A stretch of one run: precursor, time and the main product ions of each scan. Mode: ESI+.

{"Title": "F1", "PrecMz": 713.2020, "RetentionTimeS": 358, "data": [[710.470, 596], [670.688, 580], [647.122, 854], [626.844, 451], [613.265, 451], [600.317, 999], [546.715, 580], [521.170, 628], [495.132, 580], [481.224, 596], [426.870, 516], [415.203, 483], [399.068, 693], [373.924, 822], [372.176, 838], [371.822, 645], [355.123, 967], [351.427, 612], [331.224, 467], [288.937, 580], [169.950, 516], [129.980, 805]]}

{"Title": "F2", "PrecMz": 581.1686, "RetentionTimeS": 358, "data": [[564.316, 411], [509.267, 532], [497.052, 467], [481.058, 354], [469.238, 411], [416.669, 435], [369.133, 451], [347.907, 363], [347.165, 661], [333.249, 403], [331.171, 999], [328.063, 379], [273.878, 435], [243.119, 516], [230.119, 354], [227.119, 354], [226.954, 346], [200.137, 363], [199.099, 354], [171.057, 411], [156.070, 475], [142.057, 661]]}

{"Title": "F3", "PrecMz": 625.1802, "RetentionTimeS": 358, "data": [[622.443, 734], [518.937, 856], [515.190, 938], [485.846, 734], [419.163, 632], [407.180, 673], [401.190, 714], [400.194, 876], [391.200, 734], [375.184, 856], [373.790, 632], [372.160, 652], [371.162, 774], [357.152, 591], [333.173, 856], [331.174, 693], [274.138, 876], [236.161, 591], [214.125, 999], [200.098, 795], [186.089, 673], [185.078, 836]]}

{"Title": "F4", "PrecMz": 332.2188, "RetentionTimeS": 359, "data": [[313.139, 661], [260.023, 779], [241.268, 932], [240.270, 999], [221.877, 85], [212.239, 542], [203.908, 762], [201.853, 610], [200.041, 779], [198.115, 610], [143.038, 864], [119.087, 762], [117.071, 677]]}

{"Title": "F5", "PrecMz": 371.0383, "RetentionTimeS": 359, "data": [[368.406, 283], [328.200, 370], [327.191, 260], [311.282, 244], [296.123, 150], [285.271, 126], [283.265, 999], [271.013, 205], [222.176, 346], [185.043, 330], [143.887, 370]]}

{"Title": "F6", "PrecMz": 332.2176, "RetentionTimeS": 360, "data": [[288.055, 189], [278.860, 296], [240.268, 999], [227.002, 118], [205.155, 272], [201.861, 290], [188.178, 225]]}

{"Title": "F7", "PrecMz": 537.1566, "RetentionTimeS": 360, "data": [[535.300, 725], [499.247, 476], [476.234, 464], [451.164, 523], [427.233, 476], [426.201, 535], [371.162, 500], [371.124, 511], [368.445, 476], [354.048, 488], [331.156, 440], [303.148, 630], [223.064, 571], [199.092, 868], [188.068, 440], [186.089, 523], [174.083, 476], [173.105, 511], [171.061, 999], [169.085, 464], [156.064, 535], [112.960, 523]]}

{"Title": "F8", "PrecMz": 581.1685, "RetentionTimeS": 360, "data": [[579.360, 717], [573.144, 478], [567.052, 434], [561.082, 565], [509.276, 717], [463.319, 934], [460.141, 934], [457.511, 738], [452.827, 565], [443.666, 500], [411.150, 695], [371.170, 956], [371.143, 847], [369.141, 630], [357.138, 891], [330.794, 912], [311.195, 738], [277.917, 587], [244.896, 782], [243.114, 413], [230.107, 999], [128.959, 847]]}

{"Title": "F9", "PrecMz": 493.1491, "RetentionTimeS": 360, "data": [[491.318, 841], [444.212, 824], [429.132, 789], [419.179, 771], [387.144, 719], [312.921, 771], [311.009, 806], [294.779, 771], [271.164, 771], [243.118, 719], [240.234, 736], [219.789, 806], [208.027, 999], [174.028, 771], [156.082, 929], [155.069, 754], [142.062, 947], [141.051, 824], [140.954, 894], [128.068, 841], [127.038, 806], [111.044, 736]]}

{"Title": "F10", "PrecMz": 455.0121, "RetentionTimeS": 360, "data": [[446.206, 411], [425.183, 401], [413.255, 343], [405.139, 382], [395.150, 362], [381.099, 490], [376.187, 343], [372.122, 362], [371.163, 999], [369.156, 353], [354.314, 343], [351.130, 353], [345.813, 529], [311.019, 382], [284.022, 372], [281.072, 411], [270.309, 411], [246.956, 362], [187.076, 411], [183.080, 353], [181.028, 558], [161.097, 509]]}

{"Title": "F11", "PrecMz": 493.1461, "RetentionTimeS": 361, "data": [[441.188, 637], [437.126, 651], [419.173, 738], [409.127, 622], [389.183, 695], [365.106, 637], [357.155, 681], [351.132, 637], [348.193, 608], [321.224, 608], [318.054, 651], [274.125, 695], [259.118, 999], [254.170, 608], [243.127, 753], [212.854, 825], [203.017, 724], [195.118, 681], [172.064, 753], [171.069, 622], [169.932, 695], [142.059, 681]]}

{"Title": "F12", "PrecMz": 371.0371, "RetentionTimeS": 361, "data": [[327.201, 519], [283.266, 999], [273.229, 300], [244.015, 320], [243.018, 370], [242.993, 490], [210.985, 310], [207.921, 360], [162.127, 50], [159.007, 380], [157.100, 370], [105.069, 390]]}

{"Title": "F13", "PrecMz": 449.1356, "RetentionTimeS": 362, "data": [[425.876, 605], [420.191, 590], [411.126, 605], [401.159, 575], [392.058, 621], [387.151, 999], [385.196, 575], [383.172, 666], [358.142, 621], [356.396, 605], [327.839, 802], [327.767, 621], [315.758, 681], [288.007, 908], [259.022, 712], [254.993, 908], [242.987, 712], [232.936, 954], [178.977, 560], [165.966, 742], [136.933, 560], [111.050, 696]]}

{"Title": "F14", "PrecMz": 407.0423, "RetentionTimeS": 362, "data": [[405.259, 999], [405.187, 118], [393.751, 223], [387.144, 186], [345.657, 254], [321.203, 199], [253.032, 205], [188.883, 211], [171.116, 298], [149.025, 155], [134.072, 329], [133.070, 354], [122.072, 223], [116.057, 422]]}

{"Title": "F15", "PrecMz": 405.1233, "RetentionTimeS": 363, "data": [[377.816, 96], [366.152, 788], [334.165, 711], [322.110, 999], [310.142, 538], [287.197, 634], [284.260, 653], [283.251, 576], [240.996, 980], [219.883, 288], [213.118, 961], [197.060, 788], [170.031, 884], [159.142, 557], [147.022, 634], [140.916, 961], [140.027, 768], [133.065, 942], [129.983, 768]]}

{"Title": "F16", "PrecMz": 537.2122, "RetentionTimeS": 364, "data": [[534.831, 763], [531.073, 599], [479.223, 908], [409.127, 690], [387.148, 708], [383.164, 581], [371.151, 636], [358.154, 636], [332.886, 708], [317.114, 690], [306.857, 799], [296.915, 835], [294.010, 853], [285.107, 708], [276.046, 871], [215.090, 617], [212.933, 654], [194.077, 690], [190.022, 781], [188.074, 781], [175.106, 763], [141.048, 999]]}

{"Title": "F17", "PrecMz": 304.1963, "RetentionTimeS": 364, "data": [[213.252, 351], [212.240, 999], [185.113, 351], [165.064, 414]]}

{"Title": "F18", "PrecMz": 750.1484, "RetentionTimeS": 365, "data": [[710.404, 509], [710.375, 999], [709.382, 509], [709.295, 409], [708.691, 318], [681.080, 400], [645.034, 390], [636.078, 427], [578.207, 363], [538.400, 336], [488.182, 309], [465.141, 336], [439.147, 363], [421.227, 336], [387.121, 318], [372.160, 445], [371.172, 445], [357.134, 418], [355.156, 509], [333.079, 327], [288.150, 309], [282.977, 372]]}

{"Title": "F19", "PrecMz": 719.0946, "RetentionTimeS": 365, "data": [[714.345, 326], [701.208, 408], [680.093, 285], [672.985, 296], [601.338, 438], [571.179, 469], [544.318, 387], [529.684, 377], [483.178, 235], [452.815, 306], [422.237, 418], [421.224, 377], [415.147, 489], [373.172, 418], [372.167, 785], [371.160, 999], [371.025, 428], [370.354, 438], [303.179, 357], [289.096, 387], [157.065, 347], [115.997, 357]]}

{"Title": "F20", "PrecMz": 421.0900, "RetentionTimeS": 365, "data": [[419.297, 286], [419.244, 213], [419.185, 300], [401.178, 166], [377.222, 107], [349.148, 87], [322.153, 213], [321.144, 999], [314.988, 273], [290.102, 246], [267.079, 273], [243.093, 373], [241.179, 293], [223.061, 293], [221.058, 366], [203.038, 240], [191.118, 373], [148.876, 173], [147.094, 93], [146.983, 613], [141.091, 340]]}

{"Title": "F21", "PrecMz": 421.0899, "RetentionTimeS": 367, "data": [[419.227, 417], [419.177, 999], [405.153, 384], [400.368, 340], [357.132, 428], [342.132, 494], [335.114, 395], [333.819, 252], [321.163, 472], [321.138, 417], [301.130, 274], [293.839, 296], [277.121, 472], [247.011, 439], [243.123, 329], [227.124, 362], [221.057, 659], [164.913, 516], [146.997, 472], [146.980, 329], [141.086, 428], [111.926, 516]]}

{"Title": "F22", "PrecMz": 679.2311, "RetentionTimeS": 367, "data": [[677.477, 437], [619.069, 624], [599.185, 468], [583.432, 905], [545.365, 484], [513.076, 500], [457.147, 421], [433.453, 718], [430.958, 343], [419.195, 421], [377.290, 593], [372.162, 812], [371.690, 515], [371.170, 999], [370.824, 640], [365.127, 500], [358.156, 375], [357.124, 375], [309.164, 265], [302.035, 640], [252.886, 656], [175.089, 687]]}

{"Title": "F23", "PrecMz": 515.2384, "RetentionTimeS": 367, "data": [[513.415, 312], [504.792, 562], [458.143, 385], [457.139, 333], [451.213, 52], [450.161, 187], [433.155, 250], [390.164, 333], [372.162, 437], [371.163, 333], [319.862, 312], [298.167, 385], [280.170, 479], [181.062, 395], [166.147, 416], [158.956, 395], [145.032, 291], [143.015, 999], [142.983, 552], [115.021, 572], [104.997, 406]]}

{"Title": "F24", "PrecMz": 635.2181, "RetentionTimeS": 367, "data": [[633.448, 550], [607.079, 612], [597.846, 979], [522.314, 632], [485.471, 510], [464.792, 693], [463.780, 652], [421.107, 530], [420.197, 632], [419.186, 632], [372.162, 693], [371.199, 714], [370.149, 591], [357.124, 530], [308.115, 734], [298.854, 591], [275.192, 775], [271.041, 632], [251.145, 693], [203.941, 632], [128.052, 836], [95.925, 999]]}

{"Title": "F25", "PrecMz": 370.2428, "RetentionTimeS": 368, "data": [[368.406, 89], [334.299, 65], [327.198, 104], [325.332, 108], [324.325, 108], [307.868, 67], [271.016, 73], [258.087, 75], [202.184, 71], [168.942, 79], [155.964, 93], [154.012, 71], [151.087, 71], [143.162, 69], [142.159, 999], [141.117, 130], [131.079, 89], [121.104, 106], [107.061, 57], [105.071, 69], [101.113, 106], [100.110, 621]]}

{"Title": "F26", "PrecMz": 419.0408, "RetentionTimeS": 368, "data": [[401.173, 477], [397.308, 446], [383.143, 676], [373.158, 492], [365.162, 461], [338.776, 200], [319.190, 523], [303.185, 661], [294.242, 554], [285.120, 999], [283.274, 676], [280.994, 692], [257.068, 707], [247.105, 615], [243.089, 523], [238.918, 523], [211.080, 692], [201.087, 646], [186.051, 461], [165.056, 630], [157.063, 507], [95.083, 461]]}

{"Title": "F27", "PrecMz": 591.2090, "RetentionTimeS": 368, "data": [[589.434, 493], [589.371, 386], [553.652, 626], [546.096, 399], [537.383, 479], [504.373, 586], [501.811, 479], [458.881, 466], [441.773, 679], [439.145, 533], [433.980, 573], [421.402, 386], [420.169, 533], [396.242, 453], [372.163, 399], [371.153, 999], [365.136, 386], [357.159, 506], [343.127, 466], [303.102, 439], [215.890, 413], [142.974, 626]]}

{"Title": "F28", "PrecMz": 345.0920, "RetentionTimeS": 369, "data": [[248.092, 303], [188.147, 282], [163.072, 494], [137.023, 424], [105.035, 999], [104.082, 434], [103.101, 343], [100.114, 525]]}

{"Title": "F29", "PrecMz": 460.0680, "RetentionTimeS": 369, "data": [[379.245, 81], [361.232, 107], [360.245, 204], [352.243, 72], [351.242, 307], [334.229, 146], [333.226, 691], [318.197, 156], [304.205, 49], [303.200, 305], [303.171, 122], [302.197, 999], [301.188, 147], [300.181, 42], [287.168, 164], [274.191, 44], [273.184, 55], [259.159, 60]]}

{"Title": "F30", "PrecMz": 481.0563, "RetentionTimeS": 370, "data": [[464.472, 708], [438.843, 708], [421.324, 726], [388.270, 944], [387.271, 745], [384.275, 890], [383.191, 745], [379.254, 636], [376.202, 763], [369.254, 636], [339.364, 690], [292.103, 708], [258.180, 799], [256.143, 654], [256.075, 999], [252.138, 854], [243.006, 799], [213.166, 799], [198.078, 745], [165.934, 981], [149.146, 654], [112.108, 690]]}

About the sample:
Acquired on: maXis
Method: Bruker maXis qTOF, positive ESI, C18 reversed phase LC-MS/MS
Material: natural product library compound MLS001140583
Run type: standard
Title: NIH Natural Products Library
